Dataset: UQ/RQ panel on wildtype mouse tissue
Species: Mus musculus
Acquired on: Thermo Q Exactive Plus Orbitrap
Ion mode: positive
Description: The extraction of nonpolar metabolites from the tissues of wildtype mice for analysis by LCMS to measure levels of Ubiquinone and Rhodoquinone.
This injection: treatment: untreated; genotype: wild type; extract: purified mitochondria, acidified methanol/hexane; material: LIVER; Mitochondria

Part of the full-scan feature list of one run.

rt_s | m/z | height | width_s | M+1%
157 | 619.5 | 8.6e4 | 2 | -
157 | 834.6 | 2.1e4 | 6 | -
157 | 681.5 | 1.8e4 | 6 | -
157 | 758.6 | 3.0e4 | 12 | -
157 | 766.5 | 1.7e4 | 10 | -
157 | 954.8 | 1.6e4 | 9 | -
157 | 789.6 | 1.5e4 | 6 | -
157 | 628.5 | 1.3e4 | 2 | 41
157 | 834.6 | 2.5e4 | 1 | -
157 | 813.5 | 1.7e4 | 6 | -
157 | 832.6 | 1.5e4 | 5 | 49
157 | 619.5 | 1.0e5 | 2 | -
157 | 786.6 | 4.9e4 | 3 | 46
157 | 760.6 | 4.2e4 | 9 | -
157 | 928.8 | 3.8e4 | 16 | 63
157 | 782.6 | 4.9e4 | 6 | 57
157 | 808.6 | 2.8e4 | 3 | 53
157 | 734.6 | 2.1e4 | 6 | -
158 | 620.5 | 3.5e4 | 3 | 24
158 | 812.5 | 2.8e4 | 7 | -
158 | 806.6 | 1.4e4 | 8 | -
158 | 605.5 | 1.3e4 | 1 | -
158 | 759.6 | 1.3e4 | 7 | -
158 | 681.5 | 1.8e4 | 2 | -
158 | 834.6 | 2.3e4 | 2 | 59
159 | 680.5 | 3.7e4 | 2 | -
160 | 766.5 | 1.5e4 | 3 | -
160 | 605.5 | 1.3e4 | 1 | 53
162 | 766.5 | 1.3e4 | 6 | -
162 | 605.5 | 1.3e4 | 1 | -
163 | 758.2 | 3.2e4 | 105 | -
164 | 605.5 | 1.4e4 | 3 | -
164 | 761.6 | 1.3e4 | 7 | -
165 | 758.6 | 1.8e4 | 3 | -
165 | 603.5 | 1.5e4 | 5 | -
166 | 605.5 | 1.4e4 | 1 | -
166 | 680.5 | 2.9e4 | 3 | -
167 | 760.6 | 2.6e4 | 1 | -
168 | 766.5 | 1.4e4 | 8 | -
168 | 671.5 | 1.4e4 | 1 | -
169 | 671.5 | 2.6e4 | 1 | -
169 | 605.5 | 1.4e4 | 2 | 20
169 | 680.5 | 3.3e4 | 2 | -
170 | 671.5 | 3.3e4 | 1 | -
170 | 664.5 | 7.6e4 | 8 | -
170 | 761.6 | 1.6e4 | 47 | -
170 | 680.5 | 3.4e4 | 2 | -
170 | 611.2 | 1.4e4 | 8 | -
171 | 786.6 | 3.5e4 | 6 | -
171 | 648.5 | 1.2e4 | 4 | -
171 | 671.5 | 6.4e4 | 2 | -
172 | 760.6 | 3.6e4 | 5 | -
172 | 787.6 | 1.9e4 | 24 | -
172 | 605.5 | 1.3e4 | 1 | -
172 | 806.6 | 1.3e4 | 5 | 49
172 | 671.5 | 5.0e4 | 2 | 67
172 | 680.5 | 3.4e4 | 1 | 56
173 | 605.5 | 1.3e4 | 1 | -
173 | 758.6 | 2.5e4 | 9 | -
173 | 680.5 | 3.4e4 | 37 | -
176 | 786.6 | 3.2e4 | 39 | -
177 | 758.6 | 2.1e4 | 5 | -
178 | 605.5 | 1.3e4 | 1 | -
178 | 605.5 | 1.3e4 | 1 | -
178 | 664.5 | 6.9e4 | 2 | -
184 | 760.2 | 2.2e4 | 117 | -
191 | 605.6 | 1.5e4 | 9 | 37
195 | 760.6 | 2.7e4 | 6 | -
196 | 758.6 | 2.2e4 | 24 | -
197 | 603.5 | 1.3e4 | 7 | 34
202 | 760.6 | 2.7e4 | 7 | -
205 | 758.6 | 2.3e4 | 12 | -
208 | 759.2 | 2.3e4 | 153 | -
210 | 736.5 | 1.9e4 | 18 | -
213 | 680.5 | 2.7e4 | 6 | -
219 | 761.2 | 1.3e4 | 63 | -
223 | 786.6 | 2.9e4 | 13 | -
229 | 766.5 | 1.9e4 | 59 | -
231 | 605.5 | 1.6e4 | 7 | -
231 | 758.6 | 3.6e4 | 9 | -
231 | 734.6 | 2.0e4 | 57 | -
232 | 644.5 | 2.3e4 | 10 | -
232 | 763.5 | 1.6e4 | 3 | -
232 | 846.6 | 1.4e4 | 14 | -
232 | 730.6 | 1.3e4 | 8 | -
232 | 760.6 | 4.8e4 | 10 | 66
233 | 620.4 | 3.2e4 | 16 | -
233 | 834.6 | 2.7e4 | 10 | -
233 | 787.6 | 2.1e4 | 12 | -
233 | 605.5 | 1.9e4 | 2 | -
233 | 738.5 | 1.3e4 | 6 | -
234 | 642.5 | 1.3e4 | 6 | 40
234 | 628.5 | 2.2e4 | 7 | -
234 | 720.6 | 1.5e4 | 10 | -
234 | 614.5 | 1.5e4 | 7 | -
235 | 928.8 | 9.1e4 | 4 | -
235 | 782.6 | 6.5e4 | 14 | 47
235 | 758.6 | 6.5e4 | 9 | -
235 | 808.6 | 5.0e4 | 7 | -
235 | 834.6 | 5.0e4 | 10 | 46
235 | 680.5 | 4.1e4 | 20 | -
235 | 784.5 | 2.9e4 | 12 | -
235 | 675.6 | 2.0e4 | 4 | -
235 | 887.8 | 1.5e4 | 5 | -
235 | 786.6 | 7.9e4 | 15 | 49
235 | 760.6 | 7.6e4 | 9 | -
235 | 806.6 | 2.0e4 | 11 | -
235 | 903.8 | 1.8e4 | 4 | -
236 | 686.5 | 1.5e4 | 7 | 49
237 | 738.5 | 3.2e4 | 4 | -
237 | 692.5 | 1.3e4 | 6 | -
238 | 902.8 | 4.1e4 | 9 | -
238 | 790.6 | 3.1e4 | 22 | -
238 | 732.6 | 2.3e4 | 9 | 46
238 | 681.5 | 2.3e4 | 15 | -
238 | 610.6 | 2.0e4 | 4 | -
239 | 836.5 | 3.2e4 | 14 | -
239 | 605.5 | 2.6e4 | 8 | 40
239 | 776.6 | 1.8e4 | 8 | -
239 | 874.7 | 1.6e4 | 12 | -
239 | 739.5 | 5.1e4 | 3 | -
239 | 886.8 | 2.4e4 | 7 | -
239 | 619.5 | 1.5e4 | 6 | -
239 | 656.5 | 1.5e4 | 5 | -
240 | 660.5 | 2.2e4 | 8 | -
240 | 692.5 | 1.6e4 | 3 | -
240 | 872.7 | 5.6e4 | 14 | 58
240 | 954.8 | 4.8e4 | 9 | 65
240 | 900.7 | 4.6e4 | 15 | 53
240 | 610.6 | 3.7e4 | 2 | -
240 | 686.5 | 2.9e4 | 4 | -
240 | 903.8 | 2.6e4 | 6 | -
240 | 796.5 | 1.8e4 | 8 | 56
240 | 703.5 | 1.7e4 | 4 | -
240 | 601.5 | 1.5e4 | 6 | -
241 | 628.5 | 5.2e4 | 6 | -
241 | 734.6 | 2.7e4 | 6 | -
241 | 835.6 | 2.5e4 | 4 | -
241 | 731.6 | 1.9e4 | 8 | -
241 | 785.5 | 1.6e4 | 8 | -
242 | 644.5 | 6.6e4 | 7 | -
242 | 680.5 | 6.3e4 | 4 | -
242 | 887.8 | 1.3e4 | 6 | 71
242 | 902.8 | 4.9e4 | 7 | -
242 | 768.6 | 2.3e4 | 15 | -
242 | 603.5 | 2.1e4 | 10 | -
243 | 929.8 | 7.5e4 | 6 | 30
243 | 700.6 | 3.3e4 | 6 | -
243 | 703.5 | 2.2e4 | 3 | -
243 | 774.6 | 2.2e4 | 8 | -
243 | 626.5 | 1.4e4 | 3 | -
243 | 634.5 | 9.8e4 | 7 | -
243 | 600.5 | 4.9e4 | 7 | -
243 | 658.5 | 4.8e4 | 7 | 40
243 | 898.7 | 1.6e4 | 22 | 58
244 | 628.5 | 7.6e4 | 3 | -
244 | 610.6 | 5.8e4 | 4 | -
244 | 612.5 | 3.6e4 | 5 | -
244 | 656.5 | 2.8e4 | 5 | -
244 | 938.5 | 2.3e4 | 5 | 36
244 | 728.5 | 2.0e4 | 10 | -
244 | 794.6 | 1.9e4 | 3 | -
244 | 652.5 | 1.7e4 | 5 | -
245 | 732.6 | 4.1e4 | 7 | -
245 | 833.4 | 3.7e4 | 9 | 52
245 | 952.6 | 2.0e4 | 7 | 50
245 | 788.5 | 8.2e4 | 5 | 43
245 | 716.5 | 6.2e4 | 7 | -
245 | 714.5 | 5.1e4 | 15 | -
245 | 700.6 | 4.7e4 | 2 | -
245 | 693.5 | 3.7e4 | 15 | 63
245 | 954.8 | 3.0e4 | 4 | -
245 | 611.2 | 2.8e4 | 3 | -
245 | 612.2 | 2.3e4 | 3 | 52
245 | 684.6 | 2.3e4 | 3 | -
245 | 820.5 | 2.2e4 | 6 | -
245 | 864.5 | 1.8e4 | 8 | -
245 | 772.6 | 1.7e4 | 7 | -
246 | 817.5 | 8.5e4 | 7 | 52
246 | 840.5 | 7.7e4 | 9 | 56
246 | 619.5 | 5.2e4 | 7 | -
246 | 611.6 | 3.3e4 | 7 | -
246 | 731.6 | 2.6e4 | 4 | -
246 | 698.5 | 2.4e4 | 5 | -
246 | 608.5 | 2.2e4 | 4 | 48
246 | 908.5 | 2.1e4 | 12 | 65
246 | 604.4 | 1.9e4 | 9 | -
246 | 777.6 | 1.8e4 | 4 | -
247 | 656.5 | 3.9e4 | 2 | 43
247 | 629.5 | 3.8e4 | 6 | -
247 | 654.5 | 2.2e4 | 7 | -
247 | 824.6 | 1.6e4 | 8 | -
247 | 658.5 | 6.4e4 | 4 | 53
247 | 604.0 | 4.6e4 | 4 | -
247 | 602.4 | 4.4e4 | 2 | -
247 | 912.6 | 3.5e4 | 2 | -
247 | 721.5 | 2.6e4 | 11 | -
247 | 802.6 | 2.0e4 | 4 | -
247 | 749.5 | 1.9e4 | 12 | -
247 | 778.2 | 1.8e4 | 4 | -
